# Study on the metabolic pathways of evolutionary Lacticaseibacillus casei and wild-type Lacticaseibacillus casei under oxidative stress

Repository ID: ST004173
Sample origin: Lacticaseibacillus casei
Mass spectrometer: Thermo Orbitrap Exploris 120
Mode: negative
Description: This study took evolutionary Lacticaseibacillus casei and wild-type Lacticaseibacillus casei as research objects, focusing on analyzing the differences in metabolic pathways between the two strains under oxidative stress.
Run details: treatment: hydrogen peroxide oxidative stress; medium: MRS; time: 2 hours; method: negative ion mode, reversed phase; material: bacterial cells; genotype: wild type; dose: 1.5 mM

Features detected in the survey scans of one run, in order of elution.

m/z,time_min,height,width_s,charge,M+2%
458.847,0.60,1.1e6,1,-,-
300.932,0.60,8.7e5,1,-,-
564.790,0.60,8.6e5,1,-,-
375.985,0.60,7.6e5,1,-,-
513.000,0.60,6.9e5,1,-,-
418.971,0.60,5.9e5,1,-,-
214.934,0.60,5.9e5,1,-,-
272.898,0.60,5.3e5,1,-,-
347.216,0.60,4.9e5,4,-,-
368.877,0.60,2.7e6,1,-,-
390.859,0.60,2.0e6,1,-,-
309.038,0.60,1.5e6,1,-,-
322.872,0.60,1.5e6,1,-,-
200.018,0.60,1.2e6,1,-,-
258.070,0.60,9.6e5,1,-,-
274.021,0.60,5.7e5,1,-,-
74.025,0.61,3.0e6,1,-,-
161.057,0.61,2.9e6,1,-,-
145.062,0.61,1.8e6,1,-,-
202.012,0.61,1.6e6,1,-,-
266.905,0.61,1.6e6,1,-,-
188.068,0.61,1.5e6,1,-,-
238.911,0.61,8.0e5,1,-,-
72.993,0.61,4.2e5,2,-,-
202.083,0.61,3.1e6,1,-,-
489.017,0.61,3.1e6,1,-,-
586.994,0.61,2.9e6,1,-,-
369.058,0.61,2.9e6,1,-,-
668.774,0.61,2.6e6,1,-,-
363.981,0.61,2.6e6,2,-,-
293.099,0.61,2.4e6,2,-,-
205.083,0.61,1.8e6,1,-,-
281.979,0.61,1.4e6,2,-,-
236.078,0.61,1.3e6,1,-,-
684.746,0.61,1.2e6,1,-,-
115.004,0.61,1.1e6,1,-,-
711.221,0.61,1.0e6,1,-,-
264.109,0.61,9.8e5,3,-,-
114.020,0.61,9.0e5,1,-,-
216.029,0.61,8.5e5,2,-,-
237.055,0.61,7.4e5,1,-,-
160.062,0.61,6.6e5,2,-,-
128.035,0.62,3.0e6,2,-,-
386.131,0.62,2.9e6,3,-,-
246.073,0.62,2.8e6,2,-,-
630.819,0.62,2.8e6,1,-,-
565.012,0.62,2.4e6,1,-,-
124.007,0.62,2.0e6,2,-,-
312.026,0.62,1.9e6,2,-,-
102.056,0.62,1.8e6,2,-,-
608.836,0.62,1.7e6,4,-,-
558.062,0.62,1.7e6,2,-,-
242.080,0.62,1.7e6,3,-,-
182.013,0.62,1.5e6,3,-,-
162.041,0.62,1.4e6,1,-,-
176.057,0.62,1.3e6,3,-,-
296.895,0.62,1.1e6,4,-,-
526.833,0.62,2.8e6,4,-,-
391.076,0.62,2.6e6,2,-,-
292.073,0.62,1.9e6,1,-,-
656.039,0.62,1.8e6,1,-,-
164.039,0.62,1.8e6,3,-,-
392.060,0.62,1.5e6,2,-,-
287.029,0.62,1.4e6,3,-,-
342.000,0.62,1.2e6,2,-,-
279.048,0.62,8.8e5,2,-,-
162.049,0.62,8.6e5,5,-,-
286.060,0.62,8.5e5,1,-,-
534.136,0.62,8.4e5,2,-,-
669.985,0.62,8.3e5,1,-,-
721.098,0.62,5.9e5,4,-,-
120.038,0.62,5.6e5,2,-,-
272.065,0.63,2.5e6,2,-,-
648.003,0.63,1.9e6,2,-,-
175.072,0.63,1.5e6,3,-,-
344.050,0.63,1.4e6,2,-,-
171.041,0.63,1.2e6,1,-,-
487.178,0.63,1.0e6,2,-,-
125.025,0.63,5.8e5,2,-,-
453.102,0.63,3.1e6,2,-,-
297.040,0.63,2.6e6,4,-,-
229.012,0.63,2.5e6,4,-,-
258.039,0.63,2.2e6,3,-,-
291.049,0.63,1.6e6,2,-,-
488.162,0.63,1.6e6,3,-,-
322.055,0.63,1.6e6,2,-,-
273.049,0.63,1.4e6,2,-,-
269.088,0.63,1.2e6,3,-,-
959.145,0.63,1.1e6,2,-,-
278.026,0.63,1.1e6,1,-,-
129.019,0.64,2.9e6,3,-,-
410.003,0.64,2.6e6,2,-,-
345.104,0.64,2.3e6,3,-,-
307.044,0.64,1.8e6,2,-,-
460.063,0.64,1.4e6,2,-,-
634.056,0.64,1.2e6,3,-,-
326.989,0.64,1.2e6,3,-,-
300.049,0.64,1.1e6,4,-,-
321.023,0.64,1.1e6,2,-,-
239.077,0.64,1.0e6,3,-,-
